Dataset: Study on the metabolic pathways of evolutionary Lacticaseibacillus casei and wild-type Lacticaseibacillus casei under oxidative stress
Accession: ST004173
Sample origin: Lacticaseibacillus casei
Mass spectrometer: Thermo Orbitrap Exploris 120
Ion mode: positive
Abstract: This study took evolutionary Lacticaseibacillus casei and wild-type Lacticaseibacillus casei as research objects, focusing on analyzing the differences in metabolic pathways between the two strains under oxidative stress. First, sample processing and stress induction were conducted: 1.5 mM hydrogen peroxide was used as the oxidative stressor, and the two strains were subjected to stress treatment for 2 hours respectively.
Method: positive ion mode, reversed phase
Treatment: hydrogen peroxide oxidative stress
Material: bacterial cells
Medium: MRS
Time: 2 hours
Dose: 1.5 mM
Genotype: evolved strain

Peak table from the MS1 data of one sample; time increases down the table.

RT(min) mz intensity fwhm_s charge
3.59 493.2295 2.0e6 2 1
3.59 321.1264 2.0e6 2 2
3.59 657.2515 1.2e7 3 1
3.59 708.4009 2.8e6 4 1
3.59 625.2827 2.6e6 2 -
3.59 320.6227 2.5e6 1 1
3.59 376.2227 2.0e6 4 -
3.59 652.2647 1.9e6 3 1
3.60 463.1823 2.5e6 4 -
3.60 636.3151 1.9e6 3 1
3.60 366.6998 1.1e7 2 2
3.60 474.3270 7.7e6 2 1
3.60 111.0201 5.2e6 11 -
3.60 451.2513 4.4e6 2 1
3.60 480.2452 4.0e6 2 -
3.60 534.3132 2.5e6 2 -
3.61 732.3927 1.1e7 2 1
3.61 340.1866 5.0e6 6 1
3.61 490.2658 4.3e6 2 -
3.61 338.2130 3.8e6 3 2
3.61 376.2390 2.0e6 1 -
3.61 838.4458 6.8e6 3 1
3.61 413.2381 4.7e6 3 2
3.61 585.2878 4.1e6 3 -
3.61 301.1288 2.2e6 2 -
3.62 393.2244 6.8e6 2 -
3.62 605.2934 2.5e6 2 1
3.62 513.2903 1.0e7 3 1
3.62 738.4036 4.3e6 3 1
3.62 72.1538 3.3e6 2 -
3.62 752.4275 2.2e6 4 -
3.62 300.6255 2.0e6 2 -
3.63 530.3173 1.5e7 3 1
3.63 70.1506 6.7e6 2 -
3.63 572.2877 4.8e6 3 2
3.63 364.2230 4.7e6 2 1
3.63 343.1395 3.2e6 2 -
3.63 668.4062 3.0e6 3 1
3.63 669.3093 2.3e6 1 -
3.63 70.2621 2.2e6 2 -
3.63 425.2391 2.1e6 3 -
3.63 535.2724 2.1e6 2 1
3.63 344.1401 2.6e6 2 2
3.64 100.0756 1.5e7 9 -
3.64 160.0967 1.4e7 2 1
3.64 435.2509 1.0e7 3 2
3.64 114.0913 4.5e6 2 -
3.64 568.7652 3.7e6 3 2
3.64 324.6935 3.6e6 2 2
3.64 142.0862 2.7e6 2 -
3.64 886.5221 2.6e6 3 1
3.64 452.2775 2.2e6 3 2
3.64 342.6357 2.2e6 2 -
3.64 111.0201 5.2e6 2 -
3.64 483.2863 4.2e6 5 2
3.64 603.3139 3.9e6 3 1
3.64 504.7888 3.9e6 2 2
3.64 443.7644 3.4e6 3 2
3.64 174.1124 3.4e6 2 -
3.64 366.2022 2.8e6 5 -
3.64 617.3327 2.6e6 2 1
3.64 578.3381 2.2e6 2 1
3.64 302.1603 1.9e6 2 -
3.65 296.1828 1.4e7 2 2
3.65 518.3532 8.6e6 2 1
3.65 495.2775 4.5e6 2 -
3.65 629.3140 4.4e6 2 1
3.65 885.4627 3.5e6 3 2
3.65 76.9334 2.8e6 2 -
3.65 524.3441 2.5e6 3 1
3.65 322.6385 2.1e6 2 -
3.65 357.2144 4.9e6 2 2
3.65 323.1422 3.5e6 2 -
3.65 324.1428 2.1e6 2 2
3.66 318.1812 2.8e6 2 -
3.66 350.2074 2.2e6 3 -
3.66 501.2685 1.9e6 2 2
3.66 557.3166 1.4e7 2 1
3.66 621.3346 9.4e6 3 2
3.66 75.0425 5.0e6 2 -
3.66 365.1523 3.1e6 2 2
3.66 413.2757 2.6e6 2 -
3.66 366.1534 2.4e6 2 -
3.66 364.6488 2.4e6 2 -
3.66 602.3749 2.3e6 1 -
3.66 712.4314 2.0e6 3 1
3.66 355.2199 1.2e7 2 2
3.66 752.9220 1.2e7 3 2
3.66 76.9343 1.1e7 2 -
3.66 336.1917 9.5e6 3 1
3.66 465.7773 6.9e6 3 2
3.66 349.1845 5.5e6 2 2
3.66 659.3399 5.1e6 2 1
3.66 357.6975 4.6e6 2 2
3.66 77.0458 3.7e6 2 -
3.66 930.5476 3.5e6 3 1
3.66 618.2595 3.2e6 3 -
3.66 209.1283 2.9e6 3 -
3.66 330.1734 2.9e6 2 2
3.66 415.7105 2.8e6 2 -
3.66 232.1178 2.5e6 2 -
3.66 579.2994 2.1e6 2 -
3.66 474.7925 2.1e6 3 -
3.67 601.3139 2.8e6 2 2
3.67 70.5982 2.1e6 1 -
3.67 72.4902 1.2e7 1 -
3.67 496.3037 7.7e6 3 2
3.67 394.1971 5.1e6 3 1
3.67 877.4644 4.7e6 3 2
3.67 491.2788 3.7e6 4 2
3.67 313.1544 2.4e6 2 -
3.68 753.9246 4.4e6 3 -
3.68 337.7002 3.9e6 2 -
3.68 335.2224 3.2e6 2 -
3.68 974.5740 2.8e6 3 1
3.68 346.1559 2.2e6 2 -
3.68 487.7904 1.3e7 3 2
3.68 329.1870 7.2e6 2 2
3.68 70.5986 5.7e6 2 -
3.68 72.6018 5.1e6 1 -
3.68 451.7343 3.9e6 2 2
3.68 439.2912 3.8e6 7 1
3.68 453.3434 3.5e6 2 1
3.68 227.1752 2.8e6 3 -
3.68 673.3411 2.8e6 2 1
3.68 902.4622 2.8e6 3 1
3.69 371.1972 8.7e6 2 2
3.69 562.3793 8.3e6 2 1
3.69 382.7353 6.2e6 2 -
3.69 535.3035 5.0e6 4 -
3.69 539.3025 4.4e6 2 -
3.69 380.2143 4.3e6 2 -
3.69 386.6620 2.9e6 2 1
3.69 387.1650 2.6e6 2 2
3.69 79.9342 2.6e6 1 -
3.69 388.1667 2.4e6 2 -
3.69 344.6517 2.3e6 2 -
3.69 81.9377 2.3e6 2 -
3.69 379.1806 2.1e6 2 -
3.69 741.3880 1.2e7 2 1
3.69 764.4644 1.2e7 2 1
3.69 81.8262 6.7e6 2 -
3.69 391.2486 5.7e6 2 2
3.69 460.7340 3.6e6 3 2
3.69 433.2442 3.2e6 3 1
3.69 646.4004 2.1e6 2 1
3.69 521.8039 2.0e6 5 -
3.69 570.3405 1.9e6 3 2
3.70 518.3176 1.5e7 3 2
3.70 601.3427 1.5e7 3 1
3.70 623.3249 2.3e6 2 -
3.70 174.1123 7.7e6 2 -
3.70 689.4344 3.3e6 2 -
3.70 535.8047 3.0e6 4 -
3.70 520.7948 2.2e6 3 2
3.70 715.3871 1.9e6 3 1
3.71 376.2228 1.2e7 4 -
3.71 362.7378 1.0e7 2 2
3.71 342.2022 3.0e6 3 -
3.71 75.4903 3.0e6 1 -
3.71 543.8164 2.8e6 4 2
3.71 385.2669 2.5e6 2 -
3.71 368.1688 2.2e6 2 -
3.71 371.2509 2.0e6 2 -
3.71 533.3209 2.0e6 4 -
3.71 505.3018 1.4e7 2 1
3.71 751.3659 1.3e7 3 1
3.71 77.3822 1.0e7 2 -
3.71 359.7131 9.1e6 2 -
3.71 351.1999 7.7e6 2 2
3.71 376.1867 7.0e6 3 2
3.71 442.2589 3.9e6 3 2
3.71 86.7178 3.8e6 2 -
3.71 77.4937 3.4e6 2 -
3.71 367.1681 2.6e6 2 -
3.71 565.8288 2.5e6 5 2
3.71 450.7719 2.1e6 2 2
3.71 639.2407 2.1e6 3 -
3.71 717.3662 1.9e6 2 -
3.72 401.7238 1.1e7 2 2
3.72 413.2617 1.0e7 2 2
3.72 785.4138 8.6e6 2 1
3.72 808.4912 8.0e6 2 1
3.72 631.8185 3.4e6 3 2
3.72 489.7842 3.0e6 3 2
3.72 550.2624 2.1e6 2 -
3.72 410.1795 2.0e6 2 -
3.72 404.7484 7.4e6 2 2
3.72 393.2106 7.3e6 2 2
3.72 606.4058 6.7e6 2 1
3.72 583.3292 5.3e6 2 1
3.72 358.2697 4.1e6 2 -
3.72 383.2460 3.9e6 2 2
3.72 557.8177 3.4e6 4 -
3.72 374.1706 3.0e6 2 -
3.72 534.2941 3.0e6 3 2
3.73 316.1290 4.7e6 2 -
3.73 378.2376 4.3e6 4 -
3.73 542.8078 3.4e6 3 -
3.73 441.3071 2.9e6 5 1
